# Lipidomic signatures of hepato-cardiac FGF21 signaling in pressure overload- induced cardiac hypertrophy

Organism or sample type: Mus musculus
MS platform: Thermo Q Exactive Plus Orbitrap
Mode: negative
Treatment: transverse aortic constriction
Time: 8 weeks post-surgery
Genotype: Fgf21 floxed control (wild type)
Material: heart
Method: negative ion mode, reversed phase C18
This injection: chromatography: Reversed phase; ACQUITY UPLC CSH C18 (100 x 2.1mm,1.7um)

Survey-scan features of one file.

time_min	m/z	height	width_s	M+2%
14.13	242.906	3.0e5	56	-
14.13	201.858	2.2e5	55	-
14.13	334.856	2.1e5	55	-
14.13	333.857	1.9e5	56	-
14.13	210.848	1.9e5	7	-
14.13	216.853	7.7e4	64	-
14.13	303.007	6.6e4	13	-
14.13	659.036	6.3e4	7	-
14.13	657.057	6.0e4	47	-
14.13	675.047	5.7e4	12	-
14.14	826.634	2.5e5	4	-
14.14	248.826	2.2e5	55	-
14.14	984.744	1.3e5	5	-
14.14	435.028	7.4e4	37	-
14.14	627.552	5.7e4	14	-
14.15	890.698	9.6e4	6	-
14.17	694.637	2.5e5	3	-
14.17	268.986	6.1e4	63	-
14.20	668.621	4.0e5	3	-
14.20	230.988	6.4e4	6	-
14.21	293.180	1.3e5	47	-
14.21	1012.876	1.3e5	6	-
14.21	1125.849	1.1e5	5	-
14.21	389.006	6.1e4	13	-
14.21	467.034	6.1e4	49	-
14.22	332.856	1.0e5	66	-
14.22	206.972	8.7e4	77	-
14.23	176.858	1.6e5	19	-
14.23	210.848	1.6e5	6	-
14.23	330.858	1.5e5	28	-
14.23	218.877	1.5e5	28	-
14.23	338.858	1.3e5	55	-
14.23	1028.863	1.1e5	6	-
14.25	706.636	1.5e5	4	-
14.25	178.887	1.3e5	51	-
14.25	172.889	8.5e4	87	-
14.25	784.624	7.3e4	5	-
14.25	358.996	6.2e4	11	-
14.25	304.866	6.0e4	54	-
14.25	435.028	5.7e4	18	-
14.26	712.647	2.0e5	7	-
14.26	162.887	1.0e5	41	-
14.26	729.636	1.0e5	3	-
14.26	671.467	5.9e4	39	-
14.27	794.598	3.4e5	3	-
14.27	230.987	6.9e4	13	-
14.28	670.592	2.9e5	4	-
14.28	308.998	7.0e4	130	-
14.30	814.634	7.8e4	4	-
14.30	537.018	5.7e4	44	-
14.31	176.858	2.0e5	12	-
14.31	218.877	1.7e5	24	-
14.31	1311.125	1.5e5	5	-
14.31	746.615	1.4e5	15	-
14.31	1310.122	1.0e5	8	-
14.31	219.832	8.9e4	10	-
14.31	321.018	7.7e4	23	-
14.31	265.011	7.2e4	45	-
14.31	209.948	6.9e4	22	-
14.33	197.851	3.7e5	5	-
14.33	199.850	3.6e5	27	-
14.33	192.855	3.2e5	5	-
14.33	637.590	2.8e5	5	-
14.33	170.832	2.7e5	5	-
14.33	173.881	2.5e5	8	-
14.33	1011.872	2.4e5	5	-
14.33	1054.786	2.3e5	5	-
14.33	746.616	1.8e5	6	-
14.33	258.901	1.7e5	44	-
14.33	168.835	1.7e5	5	-
14.33	172.829	1.6e5	5	-
14.33	153.867	1.6e5	5	-
14.33	581.527	1.4e5	5	-
14.33	279.172	1.4e5	6	-
14.33	165.836	1.4e5	4	-
14.33	713.621	1.4e5	5	-
14.33	163.839	1.3e5	5	-
14.33	473.283	1.2e5	6	-
14.33	387.027	1.2e5	81	-
14.33	155.864	1.1e5	5	-
14.33	410.163	9.6e4	6	-
14.33	222.874	8.3e4	7	-
14.33	220.872	8.0e4	10	-
14.33	723.498	7.3e4	17	-
14.33	367.004	6.9e4	11	-
14.33	246.901	6.9e4	35	-
14.33	299.149	6.8e4	31	-
14.33	301.012	6.5e4	15	-
14.33	413.006	6.4e4	16	-
14.33	152.910	6.2e4	33	-
14.33	201.847	6.0e4	6	-
14.33	279.006	6.0e4	30	-
14.33	195.007	5.7e4	42	-
14.35	706.637	2.2e5	4	-
14.35	1035.764	1.1e5	7	-
14.35	391.002	7.6e4	29	-
14.35	247.109	7.3e4	8	-
14.35	609.038	6.7e4	19	-
14.35	367.020	5.8e4	21	-
14.35	401.043	5.8e4	17	-
14.35	515.052	5.7e4	11	-
14.36	417.017	7.4e4	25	-
14.36	209.003	6.5e4	122	-
14.37	359.014	6.0e4	7	-
14.38	200.850	7.1e4	51	-
14.40	163.886	1.7e5	87	-
14.40	305.023	8.1e4	44	-
14.41	569.024	6.0e4	46	-
14.42	203.940	3.0e5	86	-
14.42	335.857	1.2e5	57	-
14.43	887.724	1.4e5	7	-
14.43	234.929	1.2e5	22	-
14.43	890.687	9.4e4	6	-
14.45	336.856	2.7e5	55	-
14.45	236.930	1.6e5	22	-
14.45	198.864	9.4e4	48	-
14.45	515.015	7.4e4	149	-
14.46	192.889	2.5e5	103	-
14.46	779.599	1.6e5	6	-
14.46	1004.770	8.4e4	5	-
14.47	244.823	3.8e5	56	-
14.47	243.824	3.8e5	55	-
14.47	220.877	1.9e5	51	-
14.47	916.703	1.4e5	6	-
14.47	682.636	1.3e5	3	-
14.49	161.893	3.6e5	103	-
14.49	222.878	2.8e5	85	-
14.49	189.888	2.5e5	88	-
14.49	245.824	2.2e5	48	-
14.49	212.910	7.3e4	89	-
14.49	180.889	6.5e4	29	-
14.49	367.004	6.1e4	12	-
14.50	247.824	6.5e4	54	-
14.53	206.988	6.5e4	56	-
14.54	828.650	2.6e5	5	-
14.54	176.887	9.7e4	90	-
14.54	549.038	6.2e4	30	-
14.54	391.003	6.0e4	26	-
14.55	1012.775	2.0e5	5	30
14.55	175.888	9.5e4	71	-
14.55	238.932	8.2e4	51	-
14.55	826.512	7.8e4	4	-
14.55	399.027	6.3e4	9	-
14.55	980.770	5.9e4	5	-
14.56	312.168	6.9e4	39	-
14.56	212.997	6.6e4	10	-
14.56	673.482	6.3e4	44	-
14.58	1038.791	6.4e4	5	-
14.58	245.004	5.9e4	10	-
14.59	186.887	2.1e5	67	-
14.61	1493.950	8.2e4	6	-
14.65	194.988	7.1e4	97	-
14.66	389.006	5.8e4	40	-
14.69	449.024	6.4e4	15	-
14.69	1011.765	5.7e4	6	-
14.70	581.527	1.8e5	7	-
14.72	197.807	3.7e5	6	-
14.72	195.854	3.4e5	5	-
14.72	1056.802	3.2e5	6	-
14.72	161.912	3.0e5	6	-
14.72	170.832	3.0e5	5	-
14.72	205.877	3.0e5	7	-
14.72	201.879	2.8e5	9	-
14.72	195.810	2.7e5	6	-
14.72	214.846	2.4e5	17	-
14.72	246.895	2.3e5	5	-
14.72	168.835	2.0e5	6	-
14.72	206.878	1.9e5	7	-
14.72	163.839	1.8e5	6	-
14.72	249.892	1.8e5	7	-
14.72	209.880	1.7e5	8	-
14.72	199.804	1.7e5	7	-
14.72	184.858	1.6e5	8	-
14.72	609.558	1.6e5	7	-
14.72	165.836	1.5e5	5	-
14.72	172.829	1.5e5	6	-
14.72	199.848	1.3e5	5	-
14.72	176.071	1.3e5	7	-
14.72	153.867	1.3e5	7	-
14.72	218.877	1.2e5	12	-
14.72	156.065	1.2e5	12	-
14.72	197.906	1.2e5	7	-
14.72	247.899	1.1e5	5	-
14.72	237.867	9.7e4	6	-
14.72	214.098	9.6e4	9	-
14.72	236.869	9.5e4	6	-
14.72	190.086	7.3e4	16	-
14.72	396.147	6.9e4	7	-
14.72	275.140	6.8e4	8	-
14.72	177.907	6.7e4	14	-
14.72	521.044	5.7e4	25	-
14.75	182.856	4.0e5	17	-
14.75	206.850	3.9e5	9	-
14.75	176.858	3.7e5	10	-
14.75	204.878	3.4e5	7	-
14.75	180.855	3.2e5	9	-
14.75	214.851	2.7e5	8	-
14.75	211.849	2.6e5	8	-
14.75	179.856	2.5e5	17	-
14.75	208.849	2.5e5	6	-
